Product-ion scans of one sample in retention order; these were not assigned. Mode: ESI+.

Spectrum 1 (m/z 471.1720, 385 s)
(471.178 212)
(425.249 92)
(410.016 111)
(407.818 72)
(389.822 79)
(362.199 103)
(318.154 123)
(283.078 156)
(266.116 137)
(265.113 1000)
(256.043 74)
(227.078 74)
(227.054 70)
(221.078 63)
(215.102 72)
(209.125 65)
(207.066 673)
(196.101 63)
(195.053 139)
(189.056 108)
(164.085 147)
(163.153 91)
(155.138 67)
(150.029 74)
(149.032 162)
(149.022 222)
(124.077 74)
(114.097 79)

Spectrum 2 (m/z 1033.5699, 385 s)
(1033.556 1000)
(1017.395 63)
(1013.027 144)
(997.449 92)
(989.605 128)
(945.596 65)
(928.818 63)
(892.557 58)
(889.423 84)
(870.690 55)
(851.859 65)
(804.324 71)
(785.607 65)
(752.158 58)
(738.392 52)
(726.779 63)
(705.196 52)
(650.346 152)
(616.347 60)
(597.171 55)
(573.075 52)
(572.196 52)
(546.141 55)
(418.230 52)
(409.175 50)
(392.167 84)
(339.102 50)
(151.036 50)

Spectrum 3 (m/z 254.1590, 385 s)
(243.088 90)
(240.173 98)
(239.181 134)
(239.166 1000)
(239.138 58)
(238.161 748)
(226.161 97)
(225.150 134)
(224.144 802)
(211.146 129)
(211.133 241)
(211.104 86)
(210.139 271)
(210.126 593)
(210.105 58)
(198.138 84)
(196.112 162)
(195.083 58)
(182.100 51)
(181.090 70)
(173.071 61)
(171.119 73)
(170.107 51)
(143.100 83)
(135.116 70)
(112.994 61)
(110.103 67)
(83.056 81)

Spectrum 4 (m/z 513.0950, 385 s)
(486.189 259)
(458.113 480)
(433.310 236)
(422.357 358)
(411.189 282)
(384.742 274)
(378.248 365)
(354.664 312)
(353.154 267)
(323.913 335)
(322.257 327)
(285.134 228)
(268.141 282)
(265.106 1000)
(253.101 221)
(251.095 305)
(248.027 305)
(243.175 388)
(241.165 411)
(222.170 480)
(220.198 251)
(211.100 259)
(208.075 259)
(193.044 518)
(149.024 389)
(126.089 297)
(114.092 373)
(107.085 365)

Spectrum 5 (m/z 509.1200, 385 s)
(469.341 306)
(469.323 432)
(465.303 477)
(456.355 299)
(454.182 515)
(421.220 503)
(391.116 343)
(360.208 286)
(354.052 254)
(349.173 299)
(345.264 337)
(344.142 426)
(281.142 254)
(281.106 464)
(275.208 350)
(274.730 337)
(267.136 534)
(265.111 1000)
(263.107 445)
(243.173 293)
(237.125 299)
(227.176 407)
(208.176 261)
(207.064 782)
(185.077 286)
(149.019 261)
(121.038 451)
(114.089 286)

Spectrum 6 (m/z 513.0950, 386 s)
(496.374 244)
(496.275 212)
(473.158 179)
(455.057 168)
(453.341 179)
(417.149 201)
(385.126 283)
(375.309 261)
(372.967 283)
(324.149 174)
(322.263 288)
(307.105 288)
(300.222 250)
(286.030 179)
(283.090 250)
(267.122 326)
(265.106 937)
(265.097 316)
(251.095 970)
(207.071 1000)
(154.108 217)
(150.034 179)
(149.097 174)
(149.030 391)
(149.024 663)
(132.985 190)
(128.080 179)
(114.098 336)

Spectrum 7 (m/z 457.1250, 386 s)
(439.328 15)
(421.354 12)
(413.212 10)
(397.332 23)
(386.240 17)
(277.207 16)
(265.112 17)
(251.145 11)
(251.093 260)
(233.089 11)
(221.104 12)
(220.186 11)
(207.068 100)
(194.056 10)
(193.051 304)
(189.164 11)
(189.055 34)
(180.048 14)
(176.069 24)
(161.061 67)
(157.055 18)
(156.073 12)
(150.028 71)
(149.144 10)
(149.024 1000)
(138.088 18)
(135.087 12)
(124.124 12)

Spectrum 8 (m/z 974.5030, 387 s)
(974.490 310)
(968.156 220)
(914.410 248)
(828.443 192)
(827.436 210)
(748.001 505)
(733.392 220)
(640.172 304)
(630.355 214)
(618.172 346)
(568.258 196)
(472.346 538)
(471.353 206)
(471.330 388)
(470.345 968)
(470.323 698)
(469.328 605)
(454.337 1000)
(453.330 280)
(451.326 243)
(434.317 299)
(414.296 276)
(411.296 271)
(339.092 187)
(308.096 201)
(301.223 224)
(145.107 187)
(141.019 196)

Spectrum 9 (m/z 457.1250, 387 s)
(439.360 18)
(439.169 22)
(354.207 17)
(309.140 22)
(265.104 26)
(251.099 81)
(251.088 99)
(220.150 22)
(209.202 24)
(207.123 19)
(207.074 39)
(207.059 28)
(194.054 100)
(193.050 695)
(191.178 18)
(189.063 34)
(189.051 37)
(177.089 16)
(161.060 18)
(157.107 24)
(150.030 42)
(149.024 1000)
(133.102 16)
(121.104 16)
(121.030 31)
(117.103 17)
(114.094 16)
(85.050 22)

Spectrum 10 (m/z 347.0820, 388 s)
(330.276 178)
(330.203 123)
(319.177 118)
(301.140 146)
(298.035 106)
(266.128 132)
(248.118 129)
(232.188 161)
(231.131 103)
(230.125 656)
(207.162 103)
(196.169 138)
(186.057 120)
(185.043 582)
(181.044 109)
(165.060 120)
(165.021 578)
(151.039 1000)
(149.016 129)
(148.045 120)
(148.035 181)
(140.076 195)
(125.025 135)
(121.076 290)
(105.036 131)
(99.015 161)
(99.008 403)
(99.001 110)

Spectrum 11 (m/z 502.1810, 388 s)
(484.316 11)
(461.207 13)
(444.165 14)
(404.105 121)
(403.100 1000)
(391.191 12)
(387.219 13)
(345.057 26)
(332.122 19)
(331.124 140)
(331.112 150)
(316.151 12)
(305.109 53)
(305.099 79)
(296.159 17)
(278.237 13)
(278.133 19)
(268.733 13)
(254.175 11)
(252.243 11)
(247.118 16)
(245.191 14)
(221.088 12)
(207.076 13)
(200.126 12)
(114.090 11)
(113.057 17)

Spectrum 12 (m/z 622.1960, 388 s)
(622.197 34)
(613.325 45)
(604.414 35)
(601.796 41)
(575.934 40)
(550.772 34)
(544.357 63)
(498.227 32)
(407.191 47)
(382.118 40)
(381.124 267)
(381.109 142)
(349.154 45)
(279.105 36)
(266.111 66)
(265.108 1000)
(208.069 60)
(207.072 344)
(207.063 731)
(176.059 54)
(175.069 158)
(175.056 66)
(165.040 42)
(157.052 297)
(149.030 91)
(149.023 223)
(144.083 89)
(105.070 51)

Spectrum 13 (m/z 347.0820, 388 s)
(292.163 54)
(276.195 63)
(236.220 64)
(235.151 65)
(231.117 57)
(230.129 64)
(230.118 160)
(209.148 93)
(207.060 57)
(185.052 85)
(185.040 128)
(181.058 90)
(181.050 103)
(165.020 287)
(163.041 114)
(153.058 64)
(152.107 53)
(151.039 1000)
(149.057 56)
(148.047 427)
(148.034 207)
(133.034 53)
(132.977 54)
(124.079 72)
(117.064 95)
(99.012 157)
(99.005 97)
(95.054 83)

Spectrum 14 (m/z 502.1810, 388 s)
(445.190 11)
(421.249 12)
(416.330 13)
(404.113 89)
(404.095 44)
(403.100 1000)
(363.110 12)
(332.114 15)
(331.117 207)
(317.203 15)
(306.101 19)
(305.113 24)
(305.100 35)
(305.089 15)
(296.148 11)
(293.156 21)
(281.142 17)
(247.057 22)
(230.121 11)
(207.067 12)
(193.063 22)
(180.144 19)
(179.041 13)
(179.031 21)
(167.122 23)
(147.083 11)
(114.094 12)
(114.090 12)

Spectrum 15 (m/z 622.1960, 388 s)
(604.314 48)
(594.098 63)
(580.271 56)
(547.300 53)
(440.240 42)
(427.212 44)
(382.129 50)
(382.116 44)
(381.132 37)
(381.117 170)
(368.301 54)
(363.130 57)
(316.961 37)
(306.076 45)
(266.108 75)
(265.108 654)
(209.033 36)
(208.082 66)
(208.069 41)
(207.067 1000)
(175.057 92)
(157.058 47)
(157.047 221)
(149.029 115)
(149.022 123)
(133.101 62)
(100.113 69)
(89.065 62)

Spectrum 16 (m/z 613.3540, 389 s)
(607.091 282)
(596.379 435)
(596.310 287)
(596.280 248)
(595.366 1000)
(585.353 257)
(538.374 401)
(532.897 277)
(527.398 297)
(511.188 277)
(498.727 332)
(450.344 277)
(437.343 957)
(419.341 959)
(419.327 552)
(391.357 312)
(379.302 391)
(363.174 289)
(349.272 262)
(311.233 287)
(257.127 252)
(239.173 297)
(219.169 277)
(207.180 332)
(189.165 406)
(187.158 324)
(163.153 252)
(133.101 955)

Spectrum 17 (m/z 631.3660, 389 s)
(631.374 522)
(613.375 253)
(596.676 111)
(596.357 169)
(595.366 184)
(591.108 104)
(469.089 339)
(469.068 189)
(455.346 182)
(442.163 104)
(438.347 407)
(437.349 1000)
(419.327 407)
(407.334 330)
(397.320 119)
(367.177 99)
(352.186 99)
(337.179 104)
(325.261 169)
(319.052 101)
(309.127 116)
(294.209 101)
(265.113 104)
(228.081 197)
(217.155 106)
(215.090 106)
(147.123 303)
(97.059 152)

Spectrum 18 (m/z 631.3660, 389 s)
(631.365 886)
(627.459 334)
(614.391 674)
(613.370 716)
(613.239 297)
(611.448 383)
(595.363 284)
(561.413 284)
(506.283 358)
(470.088 321)
(469.089 657)
(469.072 569)
(455.363 463)
(438.341 482)
(437.345 1000)
(437.332 806)
(433.333 389)
(421.354 315)
(420.339 346)
(419.327 450)
(419.306 284)
(353.785 371)
(342.092 315)
(193.161 327)
(157.055 279)
(157.048 426)
(135.123 321)
(101.059 309)

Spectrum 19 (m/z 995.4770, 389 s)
(995.469 1000)
(988.989 12)
(980.464 13)
(937.362 16)
(922.461 17)
(850.362 15)
(844.781 11)
(841.916 13)
(805.963 15)
(754.367 11)
(671.770 12)
(654.218 10)
(641.151 10)
(591.110 12)
(577.289 15)
(570.247 12)
(563.288 12)
(530.080 17)
(523.113 10)
(517.279 11)
(493.316 24)
(487.166 17)
(477.152 10)
(472.141 17)
(463.218 14)
(441.106 10)
(433.143 31)
(306.167 15)

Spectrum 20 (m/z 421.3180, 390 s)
(339.272 87)
(296.211 79)
(277.076 122)
(277.065 144)
(265.195 93)
(227.180 104)
(215.181 353)
(207.066 652)
(203.182 239)
(201.164 439)
(199.153 148)
(189.165 128)
(189.055 169)
(187.150 121)
(185.134 114)
(177.162 85)
(175.155 107)
(175.146 130)
(173.134 163)
(161.134 133)
(149.134 93)
(149.024 1000)
(147.118 249)
(145.100 181)
(121.104 130)
(119.086 272)
(109.099 80)
(95.087 117)

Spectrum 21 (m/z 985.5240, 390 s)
(985.514 1000)
(908.506 28)
(840.465 208)
(839.453 314)
(718.142 18)
(678.410 224)
(677.398 595)
(618.392 98)
(618.372 219)
(617.371 699)
(600.368 35)
(599.363 68)
(539.230 21)
(457.335 34)
(442.340 116)
(441.337 459)
(425.331 24)
(424.350 23)
(424.322 49)
(423.330 433)
(342.280 21)
(341.301 55)
(341.283 149)
(339.090 19)
(309.123 32)
(275.077 73)
(245.192 20)
(175.154 18)

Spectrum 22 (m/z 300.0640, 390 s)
(286.077 196)
(285.071 1000)
(284.073 81)
(284.063 170)
(270.082 51)
(268.078 50)
(257.085 218)
(257.070 111)
(256.073 73)
(255.065 49)
(244.102 118)
(241.086 76)
(240.173 57)
(240.146 48)
(240.075 127)
(239.072 52)
(239.063 83)
(228.090 62)
(228.073 81)
(227.067 56)
(222.093 118)
(184.086 50)
(183.075 63)
(167.084 48)
(166.028 48)
(154.025 52)
(123.081 62)
(108.060 66)

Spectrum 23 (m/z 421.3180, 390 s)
(277.070 210)
(227.176 84)
(215.184 240)
(213.168 79)
(207.074 206)
(207.065 651)
(203.180 196)
(201.165 319)
(189.162 189)
(189.054 349)
(187.147 156)
(177.167 129)
(175.147 91)
(173.134 117)
(163.148 100)
(161.139 135)
(161.130 117)
(159.115 173)
(149.024 1000)
(147.119 197)
(145.102 198)
(135.117 135)
(133.103 227)
(133.036 91)
(121.102 209)
(119.086 214)
(109.100 116)
(107.086 94)

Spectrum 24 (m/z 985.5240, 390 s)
(985.514 1000)
(957.884 27)
(895.036 30)
(840.462 216)
(839.455 342)
(839.413 39)
(678.409 229)
(677.426 129)
(677.401 381)
(618.370 214)
(617.369 556)
(599.365 82)
(587.396 29)
(501.371 27)
(442.336 94)
(441.341 506)
(424.337 78)
(423.337 163)
(423.320 253)
(405.319 60)
(353.306 47)
(342.287 55)
(341.285 176)
(339.088 45)
(309.119 27)
(275.086 86)
(275.074 34)
(129.059 32)

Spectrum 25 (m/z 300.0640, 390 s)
(286.148 208)
(285.085 250)
(285.071 1000)
(284.071 229)
(283.080 154)
(271.138 238)
(268.075 178)
(257.074 133)
(256.070 129)
(256.058 237)
(255.743 121)
(254.115 121)
(250.063 121)
(244.117 130)
(241.076 173)
(240.076 359)
(229.160 133)
(228.173 121)
(213.085 105)
(213.044 117)
(212.076 117)
(207.102 121)
(185.062 109)
(183.084 136)
(178.158 214)
(166.030 226)
(138.067 124)
(135.117 145)

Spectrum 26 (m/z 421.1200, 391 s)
(363.144 110)
(277.072 385)
(265.111 49)
(247.099 221)
(207.066 591)
(203.182 61)
(201.164 130)
(199.149 48)
(189.055 490)
(187.147 100)
(175.123 64)
(173.138 61)
(173.129 54)
(161.136 98)
(159.120 62)
(150.028 50)
(149.024 1000)
(148.130 92)
(147.122 53)
(147.114 76)
(145.105 81)
(135.118 63)
(133.103 86)
(123.117 50)
(121.101 86)
(109.101 62)
(107.085 64)
(95.083 66)

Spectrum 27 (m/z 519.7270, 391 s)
(503.282 79)
(500.240 95)
(499.735 149)
(499.251 367)
(499.236 326)
(482.090 133)
(481.088 1000)
(461.165 100)
(438.214 92)
(423.137 77)
(421.116 111)
(408.083 90)
(407.091 105)
(374.104 90)
(347.066 75)
(338.244 83)
(335.038 119)
(330.195 93)
(280.150 91)
(265.108 272)
(261.027 231)
(233.195 77)
(189.168 133)
(189.057 78)
(161.130 93)
(135.116 112)
(122.036 85)
(109.107 80)

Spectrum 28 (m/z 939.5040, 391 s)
(939.509 247)
(904.496 61)
(703.995 58)
(661.368 49)
(632.385 72)
(631.397 47)
(614.389 75)
(614.369 115)
(613.396 80)
(613.361 53)
(603.438 62)
(595.383 107)
(595.355 229)
(566.392 60)
(516.701 61)
(455.360 245)
(455.343 59)
(439.361 66)
(438.345 245)
(437.342 1000)
(419.332 181)
(339.089 56)
(309.132 51)
(163.059 61)
(147.060 61)
(136.060 47)
(133.098 62)
(129.057 57)

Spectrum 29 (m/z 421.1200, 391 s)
(363.149 76)
(363.140 40)
(335.116 41)
(277.084 156)
(277.070 388)
(248.103 61)
(247.105 185)
(247.092 124)
(242.215 46)
(207.065 571)
(203.184 56)
(201.165 88)
(197.110 46)
(191.074 102)
(190.059 67)
(189.170 38)
(189.067 174)
(189.054 424)
(187.145 52)
(185.137 42)
(177.160 39)
(175.148 60)
(159.116 46)
(149.024 1000)
(133.034 140)
(127.045 39)
(119.088 75)
(105.074 51)

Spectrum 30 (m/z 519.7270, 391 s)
(501.303 235)
(500.242 262)
(499.768 271)
(499.738 600)
(499.233 1000)
(482.102 240)
(481.104 1000)
(481.080 743)
(463.184 253)
(421.119 300)
(415.936 320)
(407.093 227)
(407.078 261)
(387.216 244)
(335.023 260)
(286.237 249)
(277.739 244)
(265.113 620)
(265.100 313)
(251.102 244)
(210.150 249)
(201.010 275)
(157.058 280)
(149.136 249)
(149.025 258)
(148.133 355)
(135.114 289)
(133.099 350)

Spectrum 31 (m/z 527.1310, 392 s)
(510.272 78)
(482.252 128)
(469.109 103)
(453.108 71)
(445.010 142)
(428.171 66)
(422.135 80)
(357.053 66)
(356.253 75)
(335.221 155)
(316.157 89)
(314.224 135)
(312.164 89)
(305.102 89)
(297.087 82)
(281.108 284)
(266.117 418)
(265.117 1000)
(265.105 506)
(221.134 71)
(215.059 288)
(215.050 308)
(207.077 230)
(207.064 164)
(186.123 100)
(184.090 64)
(149.022 132)
(135.123 78)

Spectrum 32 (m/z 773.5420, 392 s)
(773.554 1000)
(769.892 12)
(769.204 11)
(755.416 11)
(751.991 14)
(729.355 13)
(713.346 18)
(697.230 16)
(693.238 17)
(689.170 11)
(676.201 14)
(654.464 14)
(649.973 13)
(645.361 11)
(633.899 16)
(609.183 15)
(521.372 13)
(466.328 25)
(444.184 11)
(443.094 12)
(439.227 12)
(423.222 19)
(399.151 21)
(390.164 27)
(365.123 18)
(273.154 23)
(157.052 12)
(129.050 10)

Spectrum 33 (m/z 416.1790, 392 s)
(399.179 93)
(398.237 122)
(398.194 88)
(373.212 102)
(336.233 87)
(334.113 84)
(329.967 108)
(317.104 228)
(298.129 114)
(297.165 93)
(297.150 137)
(296.155 1000)
(296.141 629)
(289.091 90)
(265.187 166)
(265.115 125)
(260.195 105)
(257.096 122)
(230.052 140)
(228.110 131)
(211.146 84)
(211.083 143)
(193.054 210)
(192.134 134)
(184.184 210)
(161.071 82)
(149.017 172)
(95.088 84)

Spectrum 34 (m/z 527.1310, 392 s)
(509.352 162)
(509.203 136)
(509.132 261)
(491.769 129)
(491.310 133)
(469.110 147)
(446.236 118)
(400.219 188)
(389.328 401)
(356.234 160)
(350.256 125)
(335.216 158)
(321.169 129)
(313.169 302)
(305.092 180)
(281.115 188)
(273.055 122)
(271.197 206)
(265.109 965)
(261.111 147)
(258.948 118)
(223.118 162)
(215.052 1000)
(212.184 239)
(207.064 434)
(149.023 324)
(133.090 184)
(112.117 158)

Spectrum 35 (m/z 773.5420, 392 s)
(773.547 1000)
(765.237 38)
(758.816 18)
(757.418 29)
(673.513 22)
(669.068 15)
(637.615 15)
(626.164 52)
(602.158 16)
(577.317 23)
(572.659 29)
(535.270 32)
(497.885 26)
(477.244 24)
(466.156 17)
(463.141 25)
(462.086 16)
(453.346 25)
(448.254 18)
(441.133 18)
(421.176 16)
(395.077 18)
(386.199 16)
(346.172 21)
(340.133 16)
(332.092 16)
(273.168 16)
(169.083 16)

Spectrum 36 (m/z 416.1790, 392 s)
(413.252 108)
(344.140 99)
(317.122 99)
(317.102 152)
(300.205 122)
(297.148 94)
(296.152 1000)
(296.139 190)
(287.164 92)
(273.074 196)
(259.096 143)
(256.138 99)
(224.159 125)
(217.131 132)
(198.057 178)
(197.040 150)
(191.077 125)
(183.121 108)
(166.129 118)
(157.104 92)
(149.031 137)
(149.025 232)
(119.082 120)
(111.053 115)
(106.075 76)
(95.085 132)
(83.088 88)
(81.072 127)

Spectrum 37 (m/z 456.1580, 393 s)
(421.148 30)
(336.115 17)
(277.073 53)
(266.109 104)
(265.108 1000)
(247.092 11)
(229.070 11)
(215.096 28)
(208.070 40)
(207.066 364)
(196.173 11)
(190.057 10)
(189.066 27)
(189.053 51)
(150.030 12)
(149.024 105)

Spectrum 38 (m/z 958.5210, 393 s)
(958.526 621)
(941.538 436)
(940.539 398)
(812.447 347)
(725.009 309)
(618.419 402)
(613.371 343)
(597.372 347)
(474.358 254)
(473.356 472)
(472.351 846)
(457.383 258)
(457.358 430)
(456.353 305)
(456.336 493)
(455.370 351)
(455.339 945)
(454.359 300)
(454.340 1000)
(453.336 322)
(439.375 637)
(439.352 510)
(438.335 466)
(437.338 415)
(436.331 364)
(421.344 292)
(419.337 279)
(145.048 301)

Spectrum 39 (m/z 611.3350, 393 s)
(594.346 106)
(581.130 134)
(580.296 109)
(571.287 141)
(547.359 120)
(481.091 111)
(454.346 285)
(453.335 727)
(439.097 215)
(436.327 360)
(435.329 1000)
(411.342 155)
(410.341 114)
(367.113 122)
(341.248 136)
(327.226 120)
(299.218 120)
(277.132 143)
(255.217 118)
(228.164 141)
(225.139 129)
(189.166 106)
(184.068 169)
(174.037 166)
(174.026 207)
(130.041 309)
(115.097 157)
(100.113 104)

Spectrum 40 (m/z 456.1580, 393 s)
(422.155 11)
(421.147 34)
(335.115 37)
(278.085 11)
(277.074 92)
(266.113 139)
(265.107 1000)
(247.101 35)
(216.058 11)
(215.105 13)
(215.091 24)
(208.071 38)
(207.077 56)
(207.065 330)
(189.056 78)
(157.049 12)
(149.025 97)

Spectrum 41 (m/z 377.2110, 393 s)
(371.076 1000)
(360.160 511)
(359.216 500)
(336.231 477)
(331.152 534)
(325.071 375)
(319.114 716)
(318.176 409)
(295.217 375)
(289.105 534)
(285.125 341)
(278.232 364)
(262.113 341)
(236.176 511)
(235.112 318)
(234.132 352)
(230.207 443)
(229.209 330)
(196.171 466)
(195.070 455)
(171.099 489)
(163.075 352)
(159.076 455)
(153.073 432)
(149.033 875)
(124.079 546)
(121.099 318)
(114.095 716)

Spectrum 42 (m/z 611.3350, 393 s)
(602.948 299)
(594.330 233)
(593.474 123)
(593.372 134)
(593.338 199)
(576.369 123)
(563.790 189)
(559.917 170)
(460.313 220)
(454.360 192)
(454.341 249)
(453.355 246)
(453.335 403)
(435.337 1000)
(435.318 390)
(417.316 179)
(397.905 126)
(397.325 116)
(375.801 151)
(369.160 126)
(287.111 132)
(285.104 154)
(265.108 129)
(246.139 129)
(196.172 142)
(174.030 214)
(130.037 277)
(114.095 119)

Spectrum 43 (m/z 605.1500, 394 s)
(605.152 17)
(574.143 245)
(573.138 1000)
(562.316 23)
(545.139 17)
(527.125 25)
(505.153 20)
(503.102 20)
(489.214 14)
(487.106 29)
(485.117 15)
(442.781 19)
(434.139 13)
(418.333 13)
(415.088 18)
(404.092 22)
(403.083 16)
(395.133 14)
(395.098 17)
(373.145 16)
(319.143 24)
(304.215 20)
(295.045 22)
(265.111 50)
(221.051 14)
(207.065 100)
(177.116 31)
(175.058 14)

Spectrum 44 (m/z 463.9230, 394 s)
(454.874 545)
(437.145 191)
(423.241 219)
(419.210 348)
(385.224 191)
(381.189 264)
(381.079 242)
(365.087 1000)
(337.021 197)
(287.115 219)
(281.121 208)
(268.215 185)
(268.110 483)
(267.123 463)
(267.113 483)
(266.110 989)
(265.113 264)
(262.065 275)
(243.148 354)
(229.050 225)
(229.042 439)
(223.158 399)
(220.190 253)
(209.068 523)
(208.071 440)
(207.062 759)
(138.126 185)
(123.090 225)

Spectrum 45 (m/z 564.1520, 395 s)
(426.222 10)
(414.134 34)
(413.128 199)
(382.122 10)
(381.117 23)
(363.122 10)
(363.106 19)
(356.079 10)
(355.084 108)
(208.069 126)
(207.065 1000)
(157.053 41)
(149.025 158)
(139.043 15)

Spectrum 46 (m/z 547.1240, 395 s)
(414.132 22)
(413.121 152)
(411.168 15)
(381.120 24)
(356.106 11)
(356.089 20)
(355.083 117)
(297.038 35)
(208.078 25)
(208.068 49)
(207.065 1000)
(189.059 10)
(167.041 12)
(157.049 14)
(149.024 393)
(121.033 12)

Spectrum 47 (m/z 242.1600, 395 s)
(240.171 24)
(227.165 73)
(226.174 19)
(215.088 21)
(213.150 116)
(212.138 79)
(208.112 28)
(200.142 145)
(199.135 1000)
(198.128 143)
(197.108 21)
(196.110 23)
(195.109 38)
(194.102 20)
(186.138 26)
(186.128 68)
(186.120 36)
(185.121 377)
(184.115 77)
(171.106 59)
(170.108 30)
(158.090 20)
(155.055 21)
(131.070 21)
(118.064 33)
(110.106 49)
(104.049 23)
(100.028 50)

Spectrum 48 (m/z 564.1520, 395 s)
(497.693 13)
(465.185 11)
(460.227 14)
(414.132 50)
(413.141 67)
(413.122 204)
(382.129 23)
(381.121 49)
(365.066 14)
(363.107 24)
(356.087 18)
(355.084 144)
(355.068 26)
(297.044 18)
(208.070 85)
(207.065 1000)
(175.067 10)
(157.048 55)
(149.030 89)
(149.022 91)
(127.074 12)
(87.052 10)

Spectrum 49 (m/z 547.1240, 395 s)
(529.269 10)
(447.206 13)
(414.126 54)
(413.123 161)
(410.838 11)
(391.122 11)
(381.126 17)
(356.092 30)
(355.081 147)
(337.070 11)
(297.044 37)
(294.199 11)
(233.094 11)
(215.083 15)
(208.070 83)
(207.066 1000)
(189.061 14)
(167.043 12)
(164.159 14)
(157.048 22)
(150.026 30)
(149.024 398)
(129.056 14)
(121.030 13)

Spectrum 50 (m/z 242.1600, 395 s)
(227.162 39)
(226.131 22)
(213.152 95)
(213.141 23)
(212.147 25)
(200.152 18)
(200.138 74)
(200.048 44)
(199.137 1000)
(198.981 15)
(198.128 108)
(195.121 16)
(186.125 20)
(186.117 15)
(185.123 285)
(184.117 128)
(173.076 14)
(171.100 33)
(169.793 26)
(148.018 22)
(145.116 19)
(145.109 19)
(143.089 39)
(140.040 13)
(114.095 30)
(105.075 15)
(105.048 20)
(97.062 14)

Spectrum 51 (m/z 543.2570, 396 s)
(423.363 488)
(405.349 218)
(340.288 270)
(315.110 846)
(297.253 185)
(284.211 226)
(276.212 202)
(275.199 1000)
(265.100 221)
(245.229 180)
(228.159 215)
(217.199 221)
(203.195 427)
(203.174 302)
(201.161 210)
(200.125 217)
(175.158 213)
(145.056 779)
(145.046 470)
(141.027 269)
(141.017 644)
(127.048 185)
(127.039 545)
(109.104 213)
(95.087 204)
(85.036 376)
(85.030 444)
(69.035 193)

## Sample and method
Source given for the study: cover crops
Preparation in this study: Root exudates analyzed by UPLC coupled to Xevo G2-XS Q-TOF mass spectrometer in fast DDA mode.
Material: root exudate
Study: CoverCrop RootExudates LCMS/MS DDA
Repository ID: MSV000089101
